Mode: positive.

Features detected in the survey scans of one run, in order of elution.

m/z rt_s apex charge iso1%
382.318 510 3.1e3 - -
133.064 510 2.9e3 - -
100.112 510 2.7e3 - -
261.130 511 9.8e3 - -
357.137 511 8.6e3 - -
593.397 511 6.4e3 1 33
516.384 511 4.4e3 - -
515.358 511 3.7e3 - -
672.535 511 3.6e3 - -
604.436 511 2.2e3 - -
472.362 511 7.2e3 - -
359.241 511 6.3e3 - -
177.113 511 2.9e3 - -
721.643 511 2.9e3 1 43
774.538 511 2.3e3 - -
229.139 511 9.8e3 - -
628.512 511 6.2e3 1 35
790.564 511 3.4e3 1 45
715.149 511 3.0e3 1 58
867.537 511 2.3e3 1 50
229.142 512 1.0e4 - -
427.303 512 7.7e3 - -
812.558 512 2.7e3 - -
540.460 512 1.3e4 1 33
584.487 512 1.2e4 - -
247.167 512 6.5e3 - -
474.360 512 4.2e3 - -
429.335 512 2.6e3 - -
496.436 512 2.3e3 1 36
473.360 512 1.8e4 1 25
522.596 512 1.6e4 1 30
512.428 512 9.5e3 1 31
383.278 512 5.1e3 - -
271.154 512 3.7e3 - -
468.406 512 2.4e3 - -
315.182 512 2.1e3 - -
189.114 513 4.4e3 - -
230.141 513 3.7e3 - -
744.564 513 3.2e3 - -
204.123 513 2.3e3 - -
124.201 513 2.5e3 - -
701.410 513 2.3e3 1 47
607.389 513 5.1e3 1 45
149.082 514 5.2e3 - -
236.070 514 4.9e3 - -
280.095 514 4.5e3 - -
152.118 514 2.4e3 - -
110.071 514 5.9e3 - -
471.329 514 4.0e3 - -
551.329 514 2.3e3 1 40
236.073 514 5.0e3 - -
710.513 514 4.5e3 - -
650.469 514 2.8e3 - -
220.026 515 5.6e3 - -
718.540 515 3.0e3 1 39
740.522 515 2.6e3 1 42
166.107 515 8.1e3 - -
915.543 515 2.3e3 - -
770.567 515 2.3e3 - -
164.119 516 3.4e3 - -
371.246 516 2.6e3 - -
149.023 516 1.6e4 - -
429.240 516 9.9e3 1 23
121.028 516 5.1e3 - -
167.033 516 4.2e3 - -
436.342 516 2.6e3 1 24
762.589 516 2.3e3 - -
229.139 517 8.4e3 - -
638.605 517 4.4e3 1 43
472.366 517 4.4e3 - -
688.529 518 2.7e3 - -
744.553 519 6.7e3 1 38
383.204 519 4.5e3 - -
401.341 520 7.5e3 1 32
778.530 520 6.3e3 - -
230.141 520 2.8e3 - -
779.545 520 2.6e3 - -
713.443 520 2.1e3 1 43
766.536 520 7.8e3 1 42
872.534 520 6.4e3 1 47
820.523 520 4.3e3 1 47
218.151 520 2.4e3 - -
804.839 520 2.4e3 - -
292.118 520 2.3e3 - -
889.526 520 6.5e3 1 45
270.279 520 3.1e3 - -
306.132 520 2.6e3 1 20
459.302 521 1.4e4 1 29
481.283 521 5.4e3 1 27
403.240 521 4.8e3 1 29
235.043 521 3.2e3 - -
785.578 521 2.8e3 - -
347.174 521 2.6e3 - -
320.147 521 2.2e3 - -
504.359 521 4.9e3 1 33
236.070 522 4.4e3 - -
782.851 522 2.8e3 - -
248.055 523 4.2e3 1 19
100.076 524 2.2e3 - -
236.073 525 4.4e3 - -
472.362 525 3.3e3 - -
303.305 526 2.3e3 - -
321.313 526 1.0e4 1 25
171.150 527 2.2e3 - -
550.628 528 7.6e3 1 40
792.586 528 2.4e3 1 42
220.026 529 5.8e3 - -
354.283 529 4.3e3 - -
204.124 530 2.4e3 - -
229.139 531 8.2e3 - -
166.105 531 7.4e3 - -
312.326 531 1.8e4 1 19
229.142 531 7.9e3 - -
472.359 531 2.7e3 - -
766.573 532 6.6e3 1 41
280.095 532 3.4e3 - -
441.297 532 1.3e4 1 23
788.554 532 3.7e3 1 44
419.315 533 6.5e3 1 25
368.263 533 2.8e3 1 24
538.348 535 2.4e3 - -
229.139 535 8.7e3 - -
220.026 536 5.4e3 1 15
100.075 537 2.2e3 - -
226.157 537 2.7e3 - -
236.073 537 3.8e3 1 18
139.099 538 2.2e3 - -
284.296 540 1.3e4 - -
310.311 540 6.2e3 - -
264.270 540 3.3e3 - -
225.197 540 2.4e3 - -
318.929 540 2.4e3 - -
217.104 541 9.2e3 - -
754.534 541 1.4e4 1 40
236.073 541 3.9e3 - -
229.142 541 8.5e3 - -
248.055 541 4.4e3 - -
788.621 541 2.4e3 1 50
147.932 542 3.7e3 - -
538.342 542 2.9e3 - -
788.611 543 2.5e3 - -
270.279 543 4.2e3 - -
455.313 544 4.0e3 - -
149.931 544 3.7e3 - -
236.073 544 3.7e3 - -
706.538 544 3.1e3 1 39
433.330 545 3.0e3 1 30
229.139 545 8.5e3 - -
472.363 545 2.8e3 - -
102.091 546 2.8e3 - -
865.525 546 2.6e3 1 47
230.138 546 2.5e3 - -
298.256 546 4.5e3 1 17
166.107 548 5.4e3 - -
354.288 549 2.9e3 - -
236.070 550 3.1e3 - -
230.141 553 2.3e3 - -
270.279 553 4.7e3 - -
270.282 555 4.2e3 - -
236.070 558 3.5e3 - -
147.933 558 2.5e3 - -
783.561 559 2.1e3 - -
354.288 559 2.1e3 - -
733.563 566 2.2e3 - -
147.930 566 2.2e3 - -
429.372 568 8.1e3 1 35
229.142 569 8.3e3 - -
209.203 570 1.7e4 - -
332.334 570 1.2e4 - -
280.099 570 9.0e3 - -
141.001 570 7.6e3 - -
393.210 570 7.0e3 - -
310.311 570 6.7e3 - -
312.324 570 4.8e3 - -
218.151 571 2.4e3 - -
270.279 571 2.3e3 - -
136.021 571 5.2e3 - -
230.141 571 2.8e3 - -
280.095 571 2.4e3 - -
280.098 572 2.4e3 - -
236.070 573 4.3e3 - -
569.365 574 4.4e3 1 32
533.387 578 2.9e3 - -
280.095 578 2.2e3 - -
559.518 581 2.2e3 - -
236.073 582 4.5e3 - -
247.163 583 2.8e3 - -
218.151 584 2.4e3 - -
848.539 584 2.2e3 - -
229.142 584 8.9e3 - -
429.369 586 4.0e3 1 35
684.206 587 2.5e3 - -
133.074 588 2.2e3 - -
230.138 589 2.6e3 - -
230.141 590 3.1e3 - -
280.095 590 2.5e3 - -
236.070 590 4.8e3 - -
354.288 590 2.2e3 - -
190.111 591 2.8e3 - -
229.139 591 9.9e3 - -
280.095 594 2.6e3 1 17
416.364 594 6.5e3 1 27
245.099 595 2.9e3 - -
768.588 595 2.2e3 - -
229.142 595 9.8e3 - -
582.370 595 2.4e3 - -
218.151 596 2.9e3 - -
738.548 597 5.4e3 1 48
218.148 597 2.7e3 - -
217.104 598 1.3e4 - -
280.095 598 2.5e3 - -
176.118 599 2.4e3 - -
166.105 599 7.8e3 - -
123.091 600 1.3e4 - -
312.330 600 9.2e3 - -
141.001 600 7.8e3 - -
310.312 600 6.8e3 - -
393.214 600 6.3e3 - -
167.995 600 5.7e3 - -
316.931 600 4.7e3 - -
346.255 600 3.6e3 - -
382.316 600 3.1e3 - -
339.346 600 2.6e3 - -
236.073 601 6.0e3 1 14
472.363 601 3.1e3 - -
175.097 601 2.5e3 - -
173.079 601 2.1e3 - -
220.023 601 6.4e3 - -
230.141 601 3.1e3 - -
532.383 602 9.8e3 - -
229.139 602 1.0e4 - -
362.929 603 2.1e3 - -
641.514 606 2.7e3 - -
236.070 607 4.9e3 1 19
722.554 607 1.7e4 1 39
354.282 609 2.2e3 - -
582.369 610 2.3e3 1 24
518.491 611 1.2e4 1 31
558.483 611 1.7e4 1 36
492.477 611 5.3e3 1 35
280.095 613 2.8e3 - -
577.416 613 2.7e3 - -
149.081 613 5.4e3 - -
445.365 614 4.5e3 1 35
362.923 616 2.7e3 - -
230.144 616 2.6e3 - -
185.114 618 6.6e3 - -
236.070 623 5.2e3 - -
217.104 624 1.3e4 - -
229.139 626 8.9e3 - -
236.073 626 5.5e3 - -
133.073 628 2.2e3 - -
280.095 629 2.3e3 - -
137.107 630 4.8e3 - -
164.117 630 3.8e3 - -
152.118 630 3.8e3 - -
167.152 630 3.4e3 - -
141.002 630 1.0e4 - -
393.212 630 7.6e3 - -
280.099 630 6.1e3 - -
382.317 630 3.7e3 - -
316.932 630 3.6e3 - -
205.108 630 2.8e3 - -
104.958 630 2.2e3 - -
138.102 631 9.8e3 - -
150.102 631 7.5e3 - -
109.076 631 6.3e3 - -
230.138 631 4.0e3 - -
139.097 631 2.7e3 - -
111.091 631 1.5e4 1 8
166.107 631 1.1e4 - -
274.273 631 4.0e3 1 21
100.111 631 4.8e3 - -
97.075 632 6.6e3 - -
215.092 633 2.2e3 - -
126.066 633 2.1e3 - -
724.568 633 1.0e4 - -
220.026 634 2.6e3 - -
437.194 634 8.1e3 - -
663.496 634 4.5e3 - -
614.548 634 3.0e3 - -
236.073 635 1.0e4 - -
881.756 635 9.2e3 1 50
326.876 635 7.0e3 - -
406.329 635 7.0e3 1 24
907.775 635 5.5e3 1 60
301.075 635 5.4e3 1 19
338.341 635 3.8e3 - -
337.104 635 2.8e3 - -
588.532 635 2.4e3 - -
149.931 635 2.2e3 - -
361.233 635 1.5e4 - -
217.104 635 1.1e4 - -
121.966 635 1.1e4 - -
359.241 635 9.5e3 1 21
713.443 635 9.1e3 - -
123.963 635 5.2e3 - -
441.297 635 4.2e3 1 29
447.904 635 3.8e3 - -
425.215 635 3.5e3 - -
316.931 635 3.4e3 - -
204.123 635 2.9e3 - -
605.440 635 2.6e3 1 30
243.941 635 2.5e3 - -
216.125 635 2.4e3 - -
455.313 635 2.3e3 - -
649.465 635 2.3e3 - -
62.930 635 2.3e3 - -
576.410 636 1.2e4 - -
148.087 636 8.3e3 - -
620.436 636 8.2e3 - -
189.113 636 5.8e3 - -
207.124 636 3.6e3 - -
666.484 636 1.7e4 - -
872.541 636 1.6e4 - -
437.234 636 1.5e4 - -
291.888 636 1.2e4 - -
896.540 636 1.0e4 - -
884.596 636 8.2e3 - -
163.098 636 7.8e3 - -
306.892 636 7.7e3 - -
327.201 636 5.5e3 - -
309.088 636 1.4e4 - -
856.576 636 1.3e4 - -
910.507 636 1.2e4 - -
894.545 636 1.1e4 - -
328.897 636 8.5e3 - -
723.497 636 7.4e3 - -
738.531 636 6.1e3 - -
800.520 636 3.8e3 - -
777.545 636 1.6e4 - -
750.046 636 1.6e4 - -
405.788 636 1.5e4 2 46
385.902 636 1.5e4 - -
786.887 636 1.5e4 - -
404.785 636 1.3e4 2 73
792.056 636 1.3e4 - -
594.486 636 1.3e4 - -
257.939 636 1.3e4 - -
383.787 636 1.1e4 2 56
364.256 636 1.1e4 - -
820.615 636 1.1e4 - -
453.784 636 1.0e4 - -
779.050 636 1.0e4 - -
476.749 636 9.9e3 - -
765.058 636 9.2e3 - -
763.608 636 8.3e3 - -
461.805 636 8.2e3 - -
854.567 636 7.7e3 1 43
544.337 636 7.2e3 - -
268.060 636 7.1e3 - -
216.950 636 6.8e3 - -
372.747 636 6.3e3 - -
360.222 636 6.2e3 - -
489.754 636 5.9e3 - -
762.490 636 5.7e3 - -
372.870 636 5.6e3 - -
701.559 636 5.5e3 - -
213.113 636 3.2e3 - -
820.490 637 1.8e4 - -
702.543 637 1.7e4 - -
321.210 637 1.7e4 - -
575.502 637 1.4e4 1 47
380.271 637 1.4e4 2 40
476.312 637 1.4e4 - -
362.256 637 1.4e4 - -
143.979 637 1.3e4 - -
392.281 637 1.3e4 - -
605.551 637 1.2e4 1 35
490.813 637 1.2e4 - -
601.518 637 1.2e4 1 35
394.750 637 1.2e4 2 44
603.529 637 1.2e4 1 38
403.774 637 1.1e4 - -
477.756 637 1.1e4 - -
846.499 637 1.1e4 - -
331.843 637 1.1e4 - -
716.520 637 1.0e4 - -
577.518 637 9.7e3 - -
423.769 637 9.4e3 2 49
361.272 637 8.4e3 - -
868.522 637 8.2e3 - -
360.844 637 8.1e3 - -
472.732 637 8.1e3 - -
343.788 637 8.1e3 - -
370.750 637 7.5e3 - -
623.503 637 7.2e3 - -
797.629 637 7.2e3 - -
625.519 637 6.7e3 - -
422.226 637 6.6e3 - -
437.784 637 6.4e3 - -
401.730 637 6.3e3 - -
450.732 637 6.3e3 - -
395.756 637 6.0e3 - -
345.209 637 5.6e3 - -
339.289 637 5.4e3 - -
492.347 637 4.9e3 - -
583.508 637 4.7e3 - -
490.364 637 4.7e3 - -
401.263 637 4.7e3 - -
